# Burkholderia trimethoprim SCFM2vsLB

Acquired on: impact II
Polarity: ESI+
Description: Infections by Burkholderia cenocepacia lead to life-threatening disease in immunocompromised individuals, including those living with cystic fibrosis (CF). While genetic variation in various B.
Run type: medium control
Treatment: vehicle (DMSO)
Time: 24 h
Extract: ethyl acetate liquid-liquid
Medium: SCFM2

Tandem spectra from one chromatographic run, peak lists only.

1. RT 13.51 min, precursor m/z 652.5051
strong (>30%): 339.251 336.243 224.136 494.372
medium (5-30%): 112.028
weak (<5%): 373.228

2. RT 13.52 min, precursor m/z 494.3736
strong (>30%): 112.028 336.242 223.049
medium (5-30%): 224.136 494.371 131.002 373.226 299.191 85.102

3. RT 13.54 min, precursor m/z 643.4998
strong (>30%): 343.222 327.237 485.367
medium (5-30%): 215.131 224.136 336.243 337.205 355.217 641.469

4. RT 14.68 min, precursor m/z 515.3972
strong (>30%): 350.258 231.144 112.028 515.397
medium (5-30%): 223.049 295.195 387.242 313.205 131.002 85.101
weak (<5%): 71.085 121.033

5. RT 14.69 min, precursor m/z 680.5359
strong (>30%): 353.266 350.258
medium (5-30%): 515.396 231.143

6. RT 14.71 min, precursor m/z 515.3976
strong (>30%): 350.258 231.143 515.396 112.028
medium (5-30%): 223.049 387.242 295.195 131.001 313.205 331.216 85.101
weak (<5%): 149.012 71.085

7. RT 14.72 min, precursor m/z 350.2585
strong (>30%): 350.257 131.001 295.195
medium (5-30%): 313.206 112.028 331.216 231.143 95.085 71.085

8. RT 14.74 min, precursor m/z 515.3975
strong (>30%): 350.258 231.143 112.028 515.396 223.049
medium (5-30%): 295.195 387.242 313.205 131.001 240.149 85.101
weak (<5%): 71.085

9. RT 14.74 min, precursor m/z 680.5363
strong (>30%): 353.266 350.258
medium (5-30%): 515.396 231.143

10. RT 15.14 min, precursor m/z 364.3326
strong (>30%): 364.333
medium (5-30%): 139.074 126.066 294.316
weak (<5%): 296.331

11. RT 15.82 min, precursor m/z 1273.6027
strong (>30%): 637.305 1273.602 581.242

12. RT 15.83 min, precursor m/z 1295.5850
strong (>30%): 659.288 1295.585 660.291
medium (5-30%): 1293.584 977.937 637.305
weak (<5%): 974.941
